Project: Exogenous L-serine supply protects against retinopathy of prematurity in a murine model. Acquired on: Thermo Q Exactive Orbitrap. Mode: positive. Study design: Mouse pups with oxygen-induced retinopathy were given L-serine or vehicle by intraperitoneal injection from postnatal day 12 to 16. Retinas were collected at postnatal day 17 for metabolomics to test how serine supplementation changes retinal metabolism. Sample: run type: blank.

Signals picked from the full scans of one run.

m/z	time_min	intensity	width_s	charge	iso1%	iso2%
132.0474	13.74	7.4e3	40	-	-	-
143.0483	13.79	6.2e3	14	-	-	-
244.0921	13.79	5.9e3	23	-	-	-
206.0548	13.81	1.4e4	26	-	-	-
416.3724	13.81	6.6e3	28	-	-	-
167.0253	13.81	6.3e3	15	-	-	-
138.0579	13.83	4.4e4	56	-	-	-
227.1132	13.83	1.4e4	16	-	-	-
124.9998	13.83	5.8e3	14	-	-	-
210.1960	13.86	6.2e3	23	-	-	-
151.0114	13.86	5.7e3	65	-	-	-
276.1659	13.88	7.9e3	50	-	-	-
340.8835	13.88	7.4e3	92	-	-	-
232.1650	13.88	6.6e3	73	-	-	-
243.0735	13.90	8.9e3	25	-	-	-
213.0728	13.90	6.6e3	18	-	-	-
145.0969	13.90	6.3e3	18	-	-	-
145.0142	13.92	2.2e4	10	-	-	-
223.0742	13.92	1.6e4	11	-	-	-
262.1503	13.92	1.1e4	70	-	-	-
444.0310	13.92	8.7e3	19	-	-	-
245.0560	13.92	6.9e3	7	-	-	-
100.0396	13.92	6.1e3	26	-	-	-
142.0861	13.92	6.1e3	34	-	-	-
270.3147	13.92	5.6e3	18	-	-	-
144.9510	13.95	2.1e4	8	-	-	-
164.9297	13.95	1.7e4	128	-	-	-
158.9217	13.95	7.9e3	96	-	-	-
138.0912	13.95	6.3e3	83	-	-	-
140.0816	13.95	6.1e3	23	-	-	-
113.0541	13.95	5.9e3	152	-	-	-
215.0156	13.97	1.4e4	43	-	-	-
217.9496	13.97	1.2e4	152	-	-	-
87.0558	13.97	6.0e3	19	-	-	-
106.0528	13.97	5.6e3	21	-	-	-
288.2022	13.99	7.8e3	66	-	-	-
218.1494	14.04	2.8e4	57	-	-	-
232.1398	14.04	2.3e4	69	-	-	-
236.8988	14.04	1.4e4	101	-	-	-
261.1552	14.04	6.0e3	22	-	-	-
145.0131	14.06	2.8e4	52	-	-	-
250.0928	14.06	1.1e4	30	-	-	-
750.5616	14.06	6.9e3	153	-	-	-
78.3369	14.09	6.6e3	183	-	-	-
314.2682	14.09	5.8e3	19	-	-	-
187.1437	14.11	6.4e3	41	-	-	-
111.1170	14.11	5.6e3	30	-	-	-
146.9485	14.13	9.1e3	19	-	-	-
313.0334	14.15	9.9e3	11	-	-	-
169.1423	14.15	5.7e3	15	-	-	-
330.0601	14.18	1.4e4	11	-	-	-
352.0422	14.18	9.5e3	11	-	-	-
375.1177	14.18	6.9e3	10	-	-	-
172.1692	14.18	5.6e3	26	-	-	-
200.0580	14.20	6.2e3	76	-	-	-
298.0962	14.22	6.3e3	21	-	-	-
194.1018	14.25	7.1e3	112	-	-	-
331.0632	14.27	8.2e3	185	-	-	-
159.0469	14.27	7.1e3	98	-	-	-
84.4266	14.27	6.1e3	12	-	-	-
140.0816	14.27	5.9e3	18	-	-	-
229.0677	14.27	5.9e3	21	-	-	-
112.0759	14.27	5.8e3	25	-	-	-
299.0192	14.29	6.0e3	39	-	-	-
234.1442	14.29	5.8e3	63	-	-	-
213.1592	14.32	6.6e3	39	-	-	-
176.0914	14.34	5.9e3	29	-	-	-
264.0405	14.34	5.7e3	15	-	-	-
371.6037	14.36	1.3e4	8	-	-	-
225.0536	14.36	5.8e3	35	-	-	-
190.0504	14.39	2.1e4	179	-	-	-
145.0969	14.39	6.6e3	72	-	-	-
74.1085	14.41	9.3e3	151	-	-	-
219.8986	14.41	5.8e3	50	-	-	-
188.1753	14.43	6.6e3	121	-	-	-
144.9500	14.45	2.5e4	28	-	-	-
129.1022	14.48	4.4e4	94	-	-	-
122.0080	14.48	9.0e3	171	-	-	-
141.0656	14.48	5.8e3	35	-	-	-
273.0393	14.48	5.6e3	12	-	-	-
298.9020	14.50	1.8e4	174	-	-	-
84.4265	14.50	7.6e3	145	-	-	-
231.0653	14.50	7.1e3	54	-	-	-
185.1169	14.50	6.1e3	21	-	-	-
99.0920	14.50	6.1e3	18	-	-	-
206.0243	14.52	8.6e3	139	-	-	-
72.0450	14.55	7.2e3	198	-	-	-
272.1710	14.55	6.9e3	50	-	-	-
221.7401	14.55	5.7e3	43	-	-	-
140.0816	14.57	7.1e3	11	-	-	-
242.1048	14.57	5.9e3	94	-	-	-
316.2839	14.66	6.8e3	228	-	-	-
122.0568	14.66	6.4e3	215	-	-	-
292.1202	14.66	5.8e3	12	-	-	-
142.0508	14.71	5.9e3	39	-	-	-
285.0070	14.75	8.1e3	130	-	-	-
158.1172	14.75	6.9e3	77	-	-	-
252.9965	14.75	6.5e3	83	-	-	-
124.1121	14.78	6.3e3	70	-	-	-
99.0920	14.78	6.1e3	44	-	-	-
379.2371	14.78	5.8e3	23	-	-	-
365.0477	14.80	1.6e4	178	-	-	-
341.0143	14.80	6.4e3	72	-	-	-
177.1270	14.80	6.3e3	79	-	-	-
330.0077	14.80	6.2e3	29	-	-	-
391.2835	14.80	6.1e3	25	-	-	-
319.0081	14.80	6.1e3	17	-	-	-
258.9750	14.80	5.7e3	58	-	-	-
97.0400	14.82	7.2e3	181	-	-	-
187.1437	14.82	7.1e3	44	-	-	-
88.0220	14.82	7.1e3	98	-	-	-
147.0761	14.82	6.5e3	14	-	-	-
293.0625	14.82	5.9e3	80	-	-	-
163.0750	14.82	5.8e3	127	-	-	-
145.0138	14.85	2.5e4	30	-	-	-
293.1155	14.85	5.8e3	14	-	-	-
146.9485	14.87	9.8e3	37	-	-	-
243.2061	14.87	7.3e3	108	-	-	-
74.0857	14.87	7.3e3	30	-	-	-
279.2312	14.87	5.7e3	17	-	-	-
464.0807	14.89	9.8e3	8	-	-	-
112.0952	14.89	6.7e3	55	-	-	-
177.0573	14.89	6.2e3	95	-	-	-
134.1174	14.89	5.9e3	17	-	-	-
190.1263	14.92	5.7e3	28	-	-	-
601.1945	14.94	1.1e4	25	-	-	-
296.9609	14.96	6.0e3	22	-	-	-
212.1639	14.98	6.3e3	69	-	-	-
138.0547	14.98	6.0e3	90	-	-	-
103.0869	15.01	2.2e4	25	-	-	-
112.0759	15.03	7.1e3	83	-	-	-
74.0854	15.05	9.1e3	68	-	-	-
288.2022	15.05	9.0e3	132	-	-	-
92.0710	15.05	5.7e3	10	-	-	-
138.0911	15.08	6.1e3	85	-	-	-
230.1394	15.08	5.7e3	34	-	-	-
110.0603	15.14	7.5e3	28	-	-	-
164.0665	15.17	2.3e4	496	-	-	-
175.1438	15.17	6.7e3	8	-	-	-
224.9875	15.19	7.0e3	81	-	-	-
204.0138	15.24	5.6e3	11	-	-	-
202.9210	15.26	7.6e3	83	-	-	-
159.1125	15.26	6.2e3	40	-	-	-
229.1904	15.26	5.6e3	33	-	-	-
239.9215	15.28	7.0e3	8	-	-	-
396.9152	15.30	1.1e4	79	-	-	-
101.0600	15.30	7.8e3	374	-	-	-
203.1385	15.30	6.3e3	8	-	-	-
256.9480	15.33	4.1e4	14	-	-	-
261.9035	15.33	1.8e4	17	-	-	-
283.8853	15.33	9.6e3	14	-	-	-
177.9571	15.33	7.3e3	15	-	-	-
416.3724	15.33	7.0e3	77	-	-	-
356.2900	15.33	6.5e3	88	-	-	-
107.0899	15.33	6.3e3	26	-	-	-
323.1626	15.33	6.2e3	17	-	-	-
145.0131	15.35	2.5e4	32	-	-	-
323.0007	15.35	1.1e4	164	-	-	-
195.9677	15.35	6.7e3	45	-	-	-
194.1018	15.35	6.2e3	52	-	-	-
221.7433	15.35	5.9e3	84	-	-	-
140.9588	15.37	8.5e3	145	-	-	-
75.0559	15.37	8.1e3	273	-	-	-
152.1066	15.37	5.7e3	33	-	-	-
210.8982	15.37	5.7e3	14	-	-	-
242.9722	15.40	1.6e4	135	-	-	-
73.0654	15.40	8.9e3	29	-	-	-
274.8931	15.44	6.6e3	47	-	-	-
242.1048	15.47	8.0e3	112	-	-	-
94.0655	15.47	7.0e3	101	-	-	-
265.0338	15.49	7.6e3	138	-	-	-
290.9049	15.49	6.1e3	25	-	-	-
78.3373	15.49	5.8e3	29	-	-	-
118.1227	15.51	8.1e3	59	-	-	-
213.1591	15.53	7.4e3	19	-	-	-
357.1462	15.56	6.6e3	116	-	-	-
192.1590	15.56	5.6e3	37	-	-	-
230.0531	15.60	3.2e4	176	-	-	-
252.9965	15.60	5.7e3	30	-	-	-
314.2681	15.63	5.7e3	65	-	-	-
146.1649	15.65	1.4e4	183	-	-	-
332.9518	15.65	1.2e4	172	-	-	-
160.1805	15.67	2.2e4	185	-	-	-
278.9943	15.67	8.7e3	138	-	-	-
226.1295	15.67	8.4e3	176	-	-	-
264.0405	15.67	6.5e3	117	-	-	-
123.0804	15.67	6.4e3	12	-	-	-
292.1202	15.67	6.4e3	41	-	-	-
124.0411	15.70	1.2e4	199	-	-	-
146.9484	15.70	9.2e3	12	-	-	-
360.0317	15.74	3.8e4	8	-	-	-
367.1340	15.74	2.0e4	10	-	-	-
279.0110	15.74	1.6e4	145	-	-	-
194.0443	15.74	1.2e4	8	-	-	-
203.0521	15.74	1.0e4	185	-	-	-
297.0215	15.76	4.9e4	176	-	-	-
304.0655	15.76	2.5e4	10	-	-	-
366.0400	15.76	2.1e4	10	-	-	-
276.0707	15.76	1.2e4	7	-	-	-
288.2750	15.76	1.0e4	154	-	-	-
401.0493	15.76	8.3e3	5	-	-	-
212.0548	15.76	7.3e3	7	-	-	-
99.0920	15.76	7.3e3	19	-	-	-
277.0887	15.79	2.6e4	172	-	-	-
156.1492	15.79	8.8e3	163	-	-	-
166.0494	15.79	5.8e3	14	-	-	-
258.9750	15.79	5.6e3	55	-	-	-
307.0268	15.81	3.8e4	176	-	-	-
240.9975	15.81	2.4e4	160	-	-	-
240.0041	15.81	1.0e4	156	-	-	-
134.1174	15.83	6.1e3	55	-	-	-
359.0247	15.86	1.6e4	124	-	-	-
391.9598	15.86	9.2e3	175	-	-	-
231.0653	15.86	7.1e3	107	-	-	-
126.1277	15.88	7.8e3	171	-	-	-
309.2265	15.88	5.6e3	61	-	-	-
150.0546	15.90	6.6e3	79	-	-	-
78.3369	15.90	5.9e3	14	-	-	-
78.9562	15.92	9.7e3	188	-	-	-
88.0220	15.92	6.6e3	99	-	-	-
299.0190	15.92	6.3e3	62	-	-	-
225.0535	15.95	6.1e3	74	-	-	-
120.0656	15.97	6.0e3	72	-	-	-
208.9903	15.99	8.1e3	146	-	-	-
122.0064	15.99	7.8e3	174	-	-	-
212.1640	15.99	6.2e3	21	-	-	-
175.1437	15.99	6.0e3	57	-	-	-
188.1753	15.99	6.0e3	63	-	-	-
271.9558	15.99	5.8e3	12	-	-	-
144.9273	16.02	2.2e4	172	-	-	-
231.0466	16.02	1.5e4	165	-	-	-
314.2680	16.02	7.5e3	73	-	-	-
84.4283	16.02	7.3e3	55	-	-	-
161.0957	16.02	7.3e3	92	-	-	-
142.0513	16.02	6.6e3	17	-	-	-
105.1025	16.04	1.3e4	154	-	-	-
212.0943	16.04	1.0e4	197	-	-	-
190.1263	16.04	5.9e3	19	-	-	-
120.0949	16.06	1.4e4	23	-	-	-
78.3367	16.06	6.6e3	50	-	-	-
112.0952	16.06	6.0e3	14	-	-	-
70.0657	16.09	4.0e4	37	-	-	-
195.9678	16.09	6.3e3	29	-	-	-
112.0395	16.09	6.2e3	21	-	-	-
81.0704	16.09	5.7e3	11	-	-	-
89.1078	16.11	4.0e4	188	-	-	-
196.9539	16.11	8.8e3	194	-	-	-
98.0604	16.11	5.7e3	17	-	-	-
283.0444	16.13	1.5e4	141	-	-	-
185.1168	16.13	5.6e3	12	-	-	-
112.0871	16.15	1.5e4	36	-	-	-
114.1111	16.15	6.1e3	85	-	-	-
75.0762	16.18	2.8e4	23	-	-	-
274.9309	16.18	1.3e4	135	-	-	-
203.1385	16.18	7.0e3	41	-	-	-
138.0548	16.18	6.1e3	15	-	-	-
138.0912	16.18	6.1e3	6	-	-	-
147.0129	16.20	8.5e3	21	-	-	-
241.0048	16.20	6.8e3	21	-	-	-
218.9359	16.22	1.4e4	138	-	-	-
285.1469	16.25	1.2e4	145	-	-	-
316.9779	16.27	3.0e4	171	-	-	-
282.0512	16.27	1.1e4	141	-	-	-
264.0853	16.27	6.0e3	62	-	-	-
240.0003	16.29	2.9e4	175	-	-	-
230.0493	16.29	2.2e4	170	-	-	-
294.9718	16.29	1.3e4	136	-	-	-
124.1120	16.29	6.1e3	15	-	-	-
352.9082	16.32	9.0e3	88	-	-	-
122.0714	16.34	6.3e3	18	-	-	-
92.0710	16.34	5.6e3	43	-	-	-
282.0470	16.36	2.2e4	153	-	-	-
286.0410	16.36	1.1e4	159	-	-	-
200.1833	16.36	7.0e3	204	-	-	-
474.8928	16.36	5.6e3	33	-	-	-
145.0138	16.38	2.4e4	39	-	-	-
299.9635	16.38	9.5e3	123	-	-	-
136.9496	16.38	7.5e3	125	-	-	-
161.0237	16.38	6.9e3	148	-	-	-
187.1436	16.38	5.9e3	59	-	-	-
112.0952	16.38	5.7e3	26	-	-	-
357.1461	16.41	6.1e3	44	-	-	-
153.0906	16.41	5.7e3	22	-	-	-
171.9589	16.43	7.8e3	44	-	-	-
96.9577	16.45	2.7e4	139	-	-	-
278.9024	16.45	1.6e4	145	-	-	-
160.1441	16.45	7.8e3	29	-	-	-
142.0513	16.45	5.6e3	10	-	-	-
235.0602	16.48	4.1e4	185	-	-	-
245.0235	16.48	3.4e4	171	-	-	-
254.9746	16.48	3.3e4	179	-	-	-
84.4296	16.48	6.7e3	63	-	-	-
239.9968	16.48	6.7e3	110	-	-	-
164.9952	16.48	5.8e3	11	-	-	-
213.1592	16.48	5.7e3	8	-	-	-
117.1023	16.50	2.1e4	247	-	-	-
275.9272	16.50	1.6e4	107	-	-	-
220.9903	16.50	1.3e4	186	-	-	-
277.9816	16.50	1.2e4	51	-	-	-
143.0483	16.50	6.4e3	188	-	-	-
175.1186	16.52	4.1e4	188	-	-	-
274.8931	16.52	7.6e3	47	-	-	-
319.0081	16.52	7.2e3	87	-	-	-
341.0143	16.52	7.2e3	28	-	-	-
264.0366	16.57	1.1e4	138	-	-	-
202.9210	16.57	7.7e3	55	-	-	-
271.9557	16.61	6.5e3	30	-	-	-
330.0078	16.61	6.1e3	23	-	-	-
154.1335	16.66	6.0e3	70	-	-	-
134.0810	16.66	5.7e3	11	-	-	-
145.0131	16.68	2.5e4	18	-	-	-
286.1129	16.68	1.9e4	41	-	-	-
131.1177	16.68	1.1e4	62	-	-	-
74.1085	16.68	9.1e3	170	-	-	-
452.8177	16.68	7.6e3	18	-	-	-
179.9774	16.68	7.5e3	322	-	-	-
121.0145	16.68	7.0e3	19	-	-	-
120.0655	16.68	7.0e3	27	-	-	-
416.3725	16.68	6.8e3	44	-	-	-
300.8432	16.71	5.0e4	35	-	-	-
258.0063	16.71	2.1e4	15	-	-	-
184.0729	16.71	1.5e4	24	-	-	-
437.9228	16.71	1.4e4	20	-	-	-
225.0414	16.71	1.1e4	115	-	-	-
159.0468	16.71	8.5e3	75	-	-	-
356.8385	16.71	8.0e3	26	-	-	-
118.0320	16.71	7.8e3	520	-	-	-
224.9875	16.71	7.7e3	77	-	-	-
364.9009	16.71	7.4e3	19	-	-	-
225.1954	16.71	7.2e3	42	-	-	-
204.0861	16.71	7.0e3	22	-	-	-
72.0450	16.71	6.1e3	7	-	-	-
287.2362	16.71	5.6e3	29	-	-	-
524.7683	16.73	3.6e4	19	-	-	-
502.7863	16.73	3.0e4	16	-	-	-
535.7772	16.73	1.7e4	18	-	-	-
776.7379	16.73	1.6e4	9	-	-	-
337.8893	16.73	1.4e4	26	-	-	-
258.9291	16.73	1.2e4	16	-	-	-
344.9278	16.73	1.1e4	27	-	-	-
264.8917	16.73	9.9e3	26	-	-	-
321.9118	16.73	9.3e3	19	-	-	-
781.6934	16.73	8.5e3	8	-	-	-
347.1441	16.73	7.1e3	33	-	-	-
83.0860	16.73	6.4e3	12	-	-	-
319.8788	16.75	4.7e4	24	-	-	-
754.7558	16.75	1.9e4	9	-	-	-
359.9455	16.75	1.4e4	18	-	-	-
167.0253	16.75	5.7e3	52	-	-	-
279.9139	16.77	4.3e4	20	-	-	-
303.9014	16.77	1.5e4	26	-	-	-
285.9632	16.77	1.5e4	24	-	-	-
278.8521	16.77	6.2e3	26	-	-	-
283.0112	16.77	6.1e3	11	-	-	-
195.0872	16.80	8.4e3	40	-	-	-
280.8594	16.80	5.6e3	18	-	-	-
146.9475	16.82	1.2e4	152	-	-	-
142.0504	16.82	6.0e3	20	-	-	-
340.8647	16.84	4.1e4	28	-	-	-
174.1597	16.84	2.0e4	73	-	-	-
325.8959	16.84	1.5e4	26	-	-	-
190.1262	16.84	8.9e3	56	-	-	-
382.8872	16.84	8.8e3	34	-	-	-
213.1592	16.84	7.7e3	11	-	-	-
183.1011	16.84	6.0e3	26	-	-	-
161.0624	16.84	5.9e3	16	-	-	-
353.9352	16.84	5.9e3	15	-	-	-
307.9451	16.86	1.9e4	26	-	-	-
199.9847	16.86	1.8e4	268	-	-	-
546.7501	16.86	1.6e4	26	-	-	-
362.8464	16.86	1.6e4	31	-	-	-
257.9540	16.86	1.4e4	15	-	-	-
322.8251	16.86	1.4e4	44	-	-	-
252.1255	16.86	1.3e4	73	-	-	-
325.8833	16.86	8.7e3	28	-	-	-
354.1389	16.86	7.6e3	22	-	-	-
177.0573	16.86	6.7e3	101	-	-	-
258.1094	16.86	6.2e3	34	-	-	-
112.0394	16.86	5.8e3	30	-	-	-
135.1167	16.86	5.7e3	15	-	-	-
341.8607	16.88	2.2e4	31	-	-	-
138.0547	16.88	8.3e3	34	-	-	-
276.1070	16.88	7.6e3	166	-	-	-
540.7320	16.88	7.0e3	15	-	-	-
163.0750	16.88	6.5e3	139	-	-	-
356.2899	16.88	6.1e3	11	-	-	-
378.8203	16.88	5.9e3	9	-	-	-
306.8511	16.91	2.9e4	56	-	-	-
156.9613	16.91	1.1e4	221	-	-	-
210.0966	16.91	1.0e4	40	-	-	-
99.0920	16.91	8.5e3	129	-	-	-
388.3411	16.91	8.4e3	340	-	-	-
191.1102	16.91	7.3e3	70	-	-	-
97.0652	16.91	7.2e3	215	-	-	-
201.0050	16.91	6.7e3	29	-	-	-
303.1178	16.91	6.6e3	26	-	-	-
107.0858	16.91	6.5e3	20	-	-	-
292.1202	16.91	6.3e3	66	-	-	-
442.8784	16.91	6.0e3	19	-	-	-
140.0704	16.91	5.9e3	7	-	-	-
